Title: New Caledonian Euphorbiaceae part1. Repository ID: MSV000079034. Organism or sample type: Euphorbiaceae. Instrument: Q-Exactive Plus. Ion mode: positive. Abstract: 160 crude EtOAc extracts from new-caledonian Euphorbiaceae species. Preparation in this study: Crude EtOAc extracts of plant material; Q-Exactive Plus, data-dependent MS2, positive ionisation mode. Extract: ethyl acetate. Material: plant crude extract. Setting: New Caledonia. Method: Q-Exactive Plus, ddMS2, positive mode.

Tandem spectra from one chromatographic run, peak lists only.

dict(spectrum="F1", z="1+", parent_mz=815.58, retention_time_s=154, peak_mz=np.array([815.580,615.426,566.288,394.237,315.142,294.936,177.055]), rel=np.array([100,1,1,1,1,1,1]))

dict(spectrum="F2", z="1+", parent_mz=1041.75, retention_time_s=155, peak_mz=np.array([1041.748,1040.746]), rel=np.array([100,83]))

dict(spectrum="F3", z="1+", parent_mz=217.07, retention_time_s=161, peak_mz=np.array([217.069,202.045,201.042]), rel=np.array([100,7,42]))

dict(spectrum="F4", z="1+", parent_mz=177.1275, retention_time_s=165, peak_mz=np.array([177.127,159.117,149.132,135.117,133.101,131.085,128.951,121.101,107.086,105.070,93.070,92.058,91.055,71.050]), rel=np.array([51,25,10,21,52,8,9,5,13,6,9,5,100,7]))

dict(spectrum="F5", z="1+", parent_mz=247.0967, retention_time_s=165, peak_mz=np.array([247.096,230.089,229.086,224.927,214.062,201.091,176.045,175.039,123.117,81.070,72.081,58.066]), rel=np.array([100,5,35,2,1,2,2,21,5,3,9,10]))

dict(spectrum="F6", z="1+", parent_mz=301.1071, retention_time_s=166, peak_mz=np.array([301.106,284.099,283.096,273.112,265.087,256.104,255.101,251.070,245.117,241.085,240.078,227.106,114.092,62.019]), rel=np.array([24,11,100,18,11,3,43,32,3,26,3,10,7,3]))

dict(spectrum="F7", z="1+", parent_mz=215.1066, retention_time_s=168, peak_mz=np.array([215.106,200.083,197.096,187.111,187.075,179.085,175.074,174.067,173.096,173.060,172.088,169.101,159.117,159.080]), rel=np.array([100,15,13,15,22,4,10,42,4,5,6,3,5,7]))

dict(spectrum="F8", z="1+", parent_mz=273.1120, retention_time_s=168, peak_mz=np.array([273.112,256.104,255.101,241.085,228.109,227.106,213.090,212.083,209.096,199.111]), rel=np.array([14,11,100,13,10,91,3,3,7,3]))

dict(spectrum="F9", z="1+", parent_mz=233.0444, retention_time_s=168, peak_mz=np.array([233.044,219.024,218.020,217.013,109.026]), rel=np.array([96,9,100,11,3]))

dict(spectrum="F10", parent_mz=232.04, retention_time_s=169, peak_mz=np.array([232.036,218.020,217.013,189.018]), rel=np.array([6,100,41,4]))

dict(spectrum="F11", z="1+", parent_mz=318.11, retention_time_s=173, peak_mz=np.array([271.096,258.084,257.080,243.101,231.061,230.089,230.056,229.085,229.049,216.073,215.106,215.070,202.094,201.090]), rel=np.array([11,6,13,16,20,17,79,52,77,30,10,100,6,20]))

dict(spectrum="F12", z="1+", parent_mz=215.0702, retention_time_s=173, peak_mz=np.array([215.070,187.111,187.075,174.067,173.096,169.076,160.083,159.080,157.100,144.057,141.070,131.085,95.086,91.054]), rel=np.array([100,2,6,2,1,1,1,22,1,5,4,6,2,1]))

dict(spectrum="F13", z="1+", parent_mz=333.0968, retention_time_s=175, peak_mz=np.array([283.058,245.080,243.101,241.085,229.049,228.077,227.070,225.091,217.049,215.106,213.090,197.096,114.091,64.090]), rel=np.array([14,79,33,100,17,19,56,32,13,37,40,15,14,20]))

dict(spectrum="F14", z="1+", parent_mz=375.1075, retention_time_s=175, peak_mz=np.array([315.086,300.095,299.091,297.075,271.096,269.080,245.044,243.101,241.086,225.090,219.065,215.106,201.091,114.091]), rel=np.array([34,12,100,76,63,16,38,79,25,16,14,53,14,93]))

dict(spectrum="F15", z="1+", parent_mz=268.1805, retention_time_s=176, peak_mz=np.array([268.180,196.095,195.091,175.123,74.097]), rel=np.array([14,5,48,13,100]))

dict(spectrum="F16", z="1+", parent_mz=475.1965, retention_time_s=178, peak_mz=np.array([314.146,313.143,299.122,298.120,283.128,282.124,281.117,254.125,253.122,114.091,64.004]), rel=np.array([11,63,7,51,3,36,80,12,100,5,3]))

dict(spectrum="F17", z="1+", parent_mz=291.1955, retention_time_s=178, peak_mz=np.array([291.195,273.185,213.091,147.080,145.101,135.080,131.086,119.086,109.065,107.086,105.070,93.070,81.070,79.055]), rel=np.array([100,92,35,76,80,80,53,69,67,50,40,44,39,39]))

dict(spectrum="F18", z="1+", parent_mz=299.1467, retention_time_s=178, peak_mz=np.array([299.147,284.100,283.096,232.031,231.028,229.050,216.041,215.033,203.034,175.039,114.091]), rel=np.array([66,8,10,9,100,7,18,12,11,11,14]))

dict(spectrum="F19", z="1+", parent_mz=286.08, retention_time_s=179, peak_mz=np.array([286.079,258.084,257.081,239.070]), rel=np.array([22,31,100,4]))

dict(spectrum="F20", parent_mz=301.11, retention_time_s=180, peak_mz=np.array([285.075,283.096,273.111,257.116,256.105,255.101,241.086,239.106,232.032,228.111,227.106,224.083,213.091,211.111]), rel=np.array([18,4,3,5,12,100,4,8,5,7,66,3,3,5]))

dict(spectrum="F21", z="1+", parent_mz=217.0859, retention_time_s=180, peak_mz=np.array([217.086,199.148,190.094,189.091,175.112,174.067,161.096,159.116,157.101,157.011,147.080,131.086,119.086,105.070]), rel=np.array([100,5,7,88,3,4,7,4,5,8,7,4,4,4]))

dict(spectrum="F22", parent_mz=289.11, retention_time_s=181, peak_mz=np.array([272.100,271.096,243.101,217.085,215.106,196.095,195.092,94.065]), rel=np.array([5,43,17,5,3,22,100,10]))

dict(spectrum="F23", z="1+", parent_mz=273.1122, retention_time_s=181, peak_mz=np.array([255.101,229.085,228.111,227.106,213.091,212.083,209.096,199.112,135.117]), rel=np.array([3,5,13,100,14,4,10,5,3]))

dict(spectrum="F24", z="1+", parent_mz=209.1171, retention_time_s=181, peak_mz=np.array([163.111,145.101,135.117,121.101,107.086,107.049,95.086,93.070,83.086,81.070,79.055,69.070,67.055,55.055]), rel=np.array([47,57,84,24,71,26,100,90,30,46,53,23,34,27]))

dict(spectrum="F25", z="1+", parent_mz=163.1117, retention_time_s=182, peak_mz=np.array([163.111,145.101,135.117,121.065,119.086,117.070,107.086,107.049,105.070,95.086,93.070,84.960,79.055,55.019]), rel=np.array([100,64,38,19,20,31,49,19,22,19,57,32,34,17]))

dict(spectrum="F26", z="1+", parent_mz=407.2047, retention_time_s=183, peak_mz=np.array([407.201,389.192,293.135,265.140,252.129,251.125,233.115,114.091]), rel=np.array([30,5,15,7,8,100,9,26]))

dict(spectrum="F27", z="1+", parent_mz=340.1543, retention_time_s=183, peak_mz=np.array([340.154,280.132,255.121,254.117,137.059,114.092,87.044,64.036]), rel=np.array([29,10,3,33,3,10,100,6]))

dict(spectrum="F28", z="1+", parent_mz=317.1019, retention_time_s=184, peak_mz=np.array([300.094,299.091,271.096,269.081,255.101,253.087,243.101,233.044,231.029,229.086,227.106,225.092,209.096,189.054]), rel=np.array([12,100,15,35,23,8,15,9,8,15,11,9,7,7]))

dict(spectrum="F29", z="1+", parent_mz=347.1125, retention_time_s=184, peak_mz=np.array([288.094,287.091,269.081,259.096,259.060,253.085,244.073,243.101,241.086,227.070,225.091,215.106,201.054,114.091]), rel=np.array([13,100,15,36,48,7,6,18,30,19,13,21,9,17]))

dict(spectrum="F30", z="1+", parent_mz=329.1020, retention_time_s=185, peak_mz=np.array([287.091,283.096,270.087,269.080,260.063,259.096,259.060,253.085,244.072,242.091,241.085,227.070,225.090,199.075]), rel=np.array([37,6,6,21,10,23,100,8,11,8,61,30,21,6]))

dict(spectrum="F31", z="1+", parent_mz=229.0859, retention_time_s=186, peak_mz=np.array([229.086,214.062,211.075,202.094,201.091,187.075,186.067,183.080,173.096,159.080,158.072,151.075,145.101,123.080]), rel=np.array([88,12,9,11,100,39,11,24,31,13,10,11,13,18]))

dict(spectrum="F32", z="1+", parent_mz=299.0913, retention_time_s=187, peak_mz=np.array([281.081,257.080,255.101,254.089,253.085,245.044,239.070,229.085,225.091,211.075,201.091,201.054,197.096,69.034]), rel=np.array([11,37,21,13,100,17,29,9,70,45,10,56,19,26]))

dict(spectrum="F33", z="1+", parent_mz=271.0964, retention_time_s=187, peak_mz=np.array([271.096,253.085,244.105,243.101,229.085,228.078,227.107,225.090,215.106,212.083,211.075,201.091,197.096,159.080]), rel=np.array([100,10,6,39,4,8,3,12,14,10,5,4,4,8]))

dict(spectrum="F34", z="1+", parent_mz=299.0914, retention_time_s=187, peak_mz=np.array([257.080,255.101,254.089,253.085,245.044,239.070,226.094,225.091,212.079,211.075,202.058,201.054,197.096,69.034]), rel=np.array([37,38,33,100,20,30,23,78,15,51,16,66,23,30]))

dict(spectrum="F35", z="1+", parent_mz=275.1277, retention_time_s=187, peak_mz=np.array([230.126,229.122,197.096,189.090,188.083,161.132,159.117,147.116,133.101,119.086,105.070,95.086,91.054,81.070]), rel=np.array([11,100,3,10,21,4,4,9,11,8,8,4,5,4]))

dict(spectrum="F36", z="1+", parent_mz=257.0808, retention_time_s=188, peak_mz=np.array([257.080,242.057,240.073,239.070,229.086,215.070,212.078,211.075,201.091,187.075,183.080,95.086]), rel=np.array([100,9,8,60,14,5,12,99,11,12,7,4]))

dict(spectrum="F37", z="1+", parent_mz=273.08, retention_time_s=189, peak_mz=np.array([258.120,257.117,255.101,255.065,254.089,244.104,227.107,227.071,226.094,211.075,202.094,201.091,153.018,147.044]), rel=np.array([18,68,13,28,10,10,22,7,12,10,7,15,100,56]))

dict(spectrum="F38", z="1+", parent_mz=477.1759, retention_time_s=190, peak_mz=np.array([288.131,287.127,273.112,256.104,255.101,227.106,114.091]), rel=np.array([14,100,3,8,68,4,11]))

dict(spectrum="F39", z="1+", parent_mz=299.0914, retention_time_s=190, peak_mz=np.array([257.080,255.101,254.089,253.085,245.044,239.070,229.085,225.091,211.075,201.090,201.054,197.096,179.085,69.034]), rel=np.array([42,23,12,100,12,28,11,70,44,11,61,20,11,24]))

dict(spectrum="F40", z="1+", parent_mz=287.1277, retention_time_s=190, peak_mz=np.array([287.128,272.068,269.117,255.101,254.093,251.106,242.125,241.122,241.086,227.106,226.099,223.112,213.127,195.091]), rel=np.array([26,10,55,13,52,12,11,100,11,10,13,21,13,13]))

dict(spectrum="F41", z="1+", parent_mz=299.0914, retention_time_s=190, peak_mz=np.array([257.080,255.101,254.089,253.085,245.044,239.070,226.094,225.091,212.079,211.075,202.058,201.054,197.096,69.034]), rel=np.array([43,37,32,100,16,32,23,81,16,50,14,62,24,33]))

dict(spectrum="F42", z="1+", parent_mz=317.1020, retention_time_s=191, peak_mz=np.array([299.200,299.094,287.091,272.069,271.096,269.117,253.085,241.119,227.106,225.091,215.107,209.096,199.112,114.091]), rel=np.array([16,12,18,13,16,30,29,12,100,67,8,20,27,23]))

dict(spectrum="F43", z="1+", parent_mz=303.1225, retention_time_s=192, peak_mz=np.array([303.122,285.112,272.100,271.096,256.105,243.101,242.125,241.122,227.104,226.099,212.083,210.104,209.096,187.075]), rel=np.array([68,23,12,91,12,58,9,51,15,100,12,18,11,10]))

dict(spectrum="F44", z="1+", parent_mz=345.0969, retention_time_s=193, peak_mz=np.array([283.097,271.094,270.113,259.058,258.052,256.105,255.101,245.117,241.049,229.086,227.106,211.111,199.111,114.091]), rel=np.array([18,13,9,10,38,11,100,13,32,37,29,10,17,16]))

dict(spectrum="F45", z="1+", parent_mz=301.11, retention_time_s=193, peak_mz=np.array([274.115,273.111,256.104,255.101,254.089,241.085,229.122,227.106,226.094,212.078,211.112,63.961]), rel=np.array([7,54,13,100,7,5,6,21,6,4,3,6]))

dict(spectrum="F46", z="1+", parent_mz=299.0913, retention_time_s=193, peak_mz=np.array([281.081,257.080,255.101,254.089,253.085,245.044,239.070,229.085,225.091,211.075,201.091,201.054,197.096,69.034]), rel=np.array([11,38,22,13,100,16,31,12,71,46,13,58,18,25]))

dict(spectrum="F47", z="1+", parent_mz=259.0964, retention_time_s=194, peak_mz=np.array([259.096,242.089,241.086,215.106,213.091]), rel=np.array([59,11,100,7,20]))

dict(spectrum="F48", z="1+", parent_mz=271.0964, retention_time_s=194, peak_mz=np.array([271.096,253.086,244.105,243.101,229.085,228.078,226.094,225.091,215.106,197.096,187.111,159.080,109.101,67.055]), rel=np.array([46,38,11,100,18,9,9,88,51,19,10,17,15,13]))

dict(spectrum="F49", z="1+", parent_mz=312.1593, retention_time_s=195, peak_mz=np.array([312.159,298.138,297.135,268.132,125.096,123.080,114.091,109.101,107.086,99.100,98.097,93.070,81.070,71.050]), rel=np.array([100,1,8,3,2,1,1,1,1,2,12,1,1,1]))

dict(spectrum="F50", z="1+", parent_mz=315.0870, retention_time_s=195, peak_mz=np.array([269.080,259.096,243.102,242.090,241.086,229.050,227.107,227.070,225.091,215.106,213.091,199.075,197.095,185.096]), rel=np.array([21,46,63,18,100,13,13,11,32,39,36,21,12,18]))

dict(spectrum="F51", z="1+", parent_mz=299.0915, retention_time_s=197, peak_mz=np.array([267.101,257.080,255.101,254.089,253.085,245.044,239.106,239.070,225.091,211.075,201.091,201.054,197.096,69.034]), rel=np.array([13,37,26,13,100,15,26,32,69,46,13,57,20,30]))

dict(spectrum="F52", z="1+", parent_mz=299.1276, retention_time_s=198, peak_mz=np.array([299.126,285.107,284.104,269.080,268.108,267.101,256.106,255.101,253.085,240.110,239.106,225.090,211.111,201.054]), rel=np.array([9,5,49,5,27,52,5,11,6,11,100,6,4,3]))

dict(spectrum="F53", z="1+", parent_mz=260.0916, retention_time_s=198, peak_mz=np.array([260.092,246.072,245.068,244.060,241.085,231.050,230.045,216.066,215.107,214.050,199.063]), rel=np.array([100,1,15,3,1,1,6,1,1,1,2]))

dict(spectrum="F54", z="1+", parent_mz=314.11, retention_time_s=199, peak_mz=np.array([285.112,281.080,256.104,255.101,254.090,253.086,228.110,227.106,226.094,225.091]), rel=np.array([4,6,10,100,3,9,3,42,8,27]))

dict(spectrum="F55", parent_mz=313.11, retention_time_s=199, peak_mz=np.array([313.106,285.111,281.080,255.101,254.091,253.086,239.106,227.106,226.094,225.091]), rel=np.array([16,13,17,100,4,25,5,38,8,73]))

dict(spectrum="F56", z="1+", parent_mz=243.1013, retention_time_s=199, peak_mz=np.array([243.102,229.050,228.078,226.094,225.091,215.107,202.094,201.091,197.096,187.075]), rel=np.array([100,2,2,3,27,2,1,8,2,2]))

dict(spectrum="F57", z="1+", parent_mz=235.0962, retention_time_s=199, peak_mz=np.array([235.096,221.077,220.073,191.070,189.164,179.107,175.148,175.112,147.117,133.102,119.086,107.086,95.086,93.070]), rel=np.array([100,2,21,1,1,1,1,1,1,2,1,2,1,1]))

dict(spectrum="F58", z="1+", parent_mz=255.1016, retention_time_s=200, peak_mz=np.array([255.101,228.110,227.107,212.083,209.096,199.111]), rel=np.array([33,11,100,6,11,5]))

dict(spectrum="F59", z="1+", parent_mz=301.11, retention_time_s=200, peak_mz=np.array([286.110,285.107,273.112,269.111,268.105,255.138,242.093,241.112,241.085,240.110,239.106,231.066,213.127,187.075]), rel=np.array([12,52,14,36,52,37,29,20,26,100,19,8,11,37]))

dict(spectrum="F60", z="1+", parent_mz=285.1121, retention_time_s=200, peak_mz=np.array([285.111,270.086,269.081,257.117,253.086,243.101,241.086,239.106,227.106,226.097,225.091,215.106,213.127,197.096]), rel=np.array([48,15,33,29,34,13,10,24,9,19,100,13,9,10]))

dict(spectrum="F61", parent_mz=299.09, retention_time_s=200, peak_mz=np.array([285.107,284.104,269.080,268.108,267.101,256.106,255.101,240.110,239.106,211.112]), rel=np.array([5,49,5,27,50,5,14,10,100,3]))

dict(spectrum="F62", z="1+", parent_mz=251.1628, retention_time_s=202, peak_mz=np.array([251.162,233.153,173.132,133.101,121.101,120.053,119.049,109.101,107.086,105.070,99.045,95.086,93.070,81.070]), rel=np.array([39,10,14,15,9,19,100,12,13,8,11,11,9,11]))

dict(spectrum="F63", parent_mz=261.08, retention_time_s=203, peak_mz=np.array([245.068,244.068,243.065,227.057,215.070]), rel=np.array([11,11,100,13,13]))

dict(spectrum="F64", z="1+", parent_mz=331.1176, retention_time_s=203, peak_mz=np.array([316.094,284.099,272.099,271.096,245.076,244.104,244.073,243.101,230.052,229.083,229.049,228.078,225.091,215.106]), rel=np.array([3,3,7,66,6,9,65,88,9,10,100,3,7,10]))

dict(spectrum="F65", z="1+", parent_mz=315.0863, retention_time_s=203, peak_mz=np.array([269.080,259.096,256.105,255.101,243.101,241.085,227.106,227.071,225.090,217.085,215.106,213.091,199.075,185.096]), rel=np.array([17,60,11,45,27,100,19,14,13,16,21,46,20,19]))

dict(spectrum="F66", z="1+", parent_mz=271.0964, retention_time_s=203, peak_mz=np.array([271.096,244.105,243.101,229.086,228.078,225.091,215.106,201.091,197.096]), rel=np.array([23,12,100,4,5,27,8,9,3]))

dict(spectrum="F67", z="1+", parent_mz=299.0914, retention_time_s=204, peak_mz=np.array([299.091,284.104,271.096,268.108,267.101,257.080,256.073,255.101,253.086,239.106,239.071,225.091,211.075,201.054]), rel=np.array([66,43,100,23,45,38,40,62,81,77,34,71,37,51]))

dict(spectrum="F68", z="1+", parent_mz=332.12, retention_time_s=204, peak_mz=np.array([272.100,271.096,245.076,244.104,244.073,243.101,230.086,230.053,229.083,229.049,228.078,225.091,216.110,215.106]), rel=np.array([21,50,19,25,54,79,3,26,8,100,3,8,4,9]))

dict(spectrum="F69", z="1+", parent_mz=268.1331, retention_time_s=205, peak_mz=np.array([268.133,254.113,253.109,245.045,241.122,225.114,185.096,131.049,121.065,107.086,93.070,81.070,74.097,67.055]), rel=np.array([100,2,14,1,1,1,1,2,1,1,1,1,1,1]))

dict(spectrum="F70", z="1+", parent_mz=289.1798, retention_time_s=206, peak_mz=np.array([289.179,272.101,271.096,259.096,244.105,243.101,229.085,227.106,215.107,212.083,201.091,199.111,185.096,135.044]), rel=np.array([69,6,52,5,14,100,4,8,7,4,4,3,10,7]))

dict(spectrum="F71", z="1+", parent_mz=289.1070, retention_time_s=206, peak_mz=np.array([272.100,271.096,259.096,244.105,243.101,228.078,227.106,215.107,212.083,201.089,185.096,135.044]), rel=np.array([5,53,3,10,100,4,8,5,3,5,8,5]))

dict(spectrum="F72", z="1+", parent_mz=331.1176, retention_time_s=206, peak_mz=np.array([331.117,286.119,285.111,271.096,254.091,253.085,244.073,243.101,229.084,229.049,227.106,226.098,225.091,209.096]), rel=np.array([77,22,35,100,18,95,40,62,20,64,37,31,59,33]))

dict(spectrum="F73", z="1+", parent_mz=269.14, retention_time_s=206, peak_mz=np.array([269.136,254.113,253.109,241.122,225.114,185.095,131.049,81.070,64.889]), rel=np.array([100,14,42,3,4,3,2,2,2]))

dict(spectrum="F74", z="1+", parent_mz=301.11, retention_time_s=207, peak_mz=np.array([301.107,287.087,286.083,273.112,271.060,270.088,269.081,258.087,257.080,255.102,242.093,241.086,227.108,213.091]), rel=np.array([71,10,100,25,12,48,64,9,11,26,44,72,10,14]))

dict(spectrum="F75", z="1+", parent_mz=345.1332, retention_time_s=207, peak_mz=np.array([345.133,285.111,272.100,271.096,257.117,256.073,243.101,242.094,229.122,229.086,225.091,215.070,114.091,75.045]), rel=np.array([9,32,13,100,56,17,17,10,25,16,7,25,20,49]))

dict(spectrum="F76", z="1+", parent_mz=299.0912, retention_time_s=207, peak_mz=np.array([299.091,284.067,271.096,257.080,256.073,255.101,253.085,239.106,239.070,225.090,211.075,201.055,197.096,69.034]), rel=np.array([88,21,42,64,30,33,100,34,29,82,41,41,23,25]))

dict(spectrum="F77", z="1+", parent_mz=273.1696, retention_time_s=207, peak_mz=np.array([255.065,189.112,153.091,135.080,125.096,107.086,97.101,93.070,83.086,81.070,79.055,67.055,57.034,55.055]), rel=np.array([15,11,10,18,100,34,99,12,31,10,13,19,17,22]))

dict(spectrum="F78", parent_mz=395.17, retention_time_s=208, peak_mz=np.array([387.190,312.119,311.117,228.159,182.154,114.091,99.100,98.097,96.081]), rel=np.array([3,7,55,3,17,26,3,100,5]))

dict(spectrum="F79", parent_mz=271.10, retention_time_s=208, peak_mz=np.array([271.096,257.067,253.086,244.105,243.101,239.057,229.085,228.078,225.091,215.106,212.083,201.090,197.096,187.074]), rel=np.array([24,16,4,11,100,7,15,11,18,10,5,13,4,4]))

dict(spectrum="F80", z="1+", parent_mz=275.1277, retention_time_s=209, peak_mz=np.array([230.125,229.122,201.091,189.090,188.083,147.117,133.101,119.086,105.070]), rel=np.array([11,100,5,12,36,4,4,3,4]))

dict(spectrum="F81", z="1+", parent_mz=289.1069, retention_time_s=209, peak_mz=np.array([272.099,271.096,244.104,243.101,228.077,227.106,215.106,212.083,201.090]), rel=np.array([5,48,12,100,3,9,4,4,4]))

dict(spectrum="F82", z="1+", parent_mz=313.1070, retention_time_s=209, peak_mz=np.array([299.090,285.111,281.081,271.095,270.088,267.100,255.101,254.089,253.085,242.093,239.106,227.106,225.090,133.101]), rel=np.array([19,76,13,23,72,14,37,16,100,53,15,14,83,12]))

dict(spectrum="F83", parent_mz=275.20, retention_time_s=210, peak_mz=np.array([230.125,229.122,189.090,188.083]), rel=np.array([13,100,14,35]))

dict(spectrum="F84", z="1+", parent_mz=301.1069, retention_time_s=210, peak_mz=np.array([274.115,273.112,256.105,255.101,229.122,227.106]), rel=np.array([7,62,12,100,6,17]))

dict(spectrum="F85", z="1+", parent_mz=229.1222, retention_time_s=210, peak_mz=np.array([229.122,215.102,214.098,211.111,201.127,201.091,199.111,198.103,197.096,189.090,188.083,187.075,186.103,179.086]), rel=np.array([100,4,29,7,10,16,5,10,16,11,39,5,12,5]))

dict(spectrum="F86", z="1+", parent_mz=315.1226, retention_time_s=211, peak_mz=np.array([288.131,287.127,256.105,255.101,241.086,227.106,212.201]), rel=np.array([4,28,11,100,5,17,4]))

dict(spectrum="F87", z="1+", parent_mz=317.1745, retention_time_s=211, peak_mz=np.array([288.130,257.108,257.079,256.105,255.101,243.138,243.100,229.085,228.110,227.106,215.106,201.091,173.095,159.080]), rel=np.array([31,23,13,100,20,16,8,9,21,13,14,40,20,15]))

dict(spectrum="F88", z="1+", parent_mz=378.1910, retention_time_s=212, peak_mz=np.array([317.209,287.128,255.101,230.125,229.122,228.158,209.164,169.050,125.096,115.095,114.091,107.085,96.081,79.055]), rel=np.array([6,6,4,5,30,4,4,4,5,6,100,4,5,3]))

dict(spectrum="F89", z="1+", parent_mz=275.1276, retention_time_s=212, peak_mz=np.array([230.125,229.122,229.085,201.091,189.091,188.083,147.117,133.101,123.042,119.086,105.070,95.086,93.070,81.070]), rel=np.array([11,100,5,10,13,35,9,10,4,6,8,5,4,5]))

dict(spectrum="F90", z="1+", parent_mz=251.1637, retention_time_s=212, peak_mz=np.array([251.163,233.153,135.080,133.101,123.081,121.101,121.065,109.065,107.086,95.086,93.070,81.070,69.034,67.055]), rel=np.array([29,16,17,18,27,15,21,100,22,34,23,25,21,16]))

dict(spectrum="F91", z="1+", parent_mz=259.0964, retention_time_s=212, peak_mz=np.array([259.096,242.089,241.086,215.107,213.091]), rel=np.array([55,11,100,3,17]))
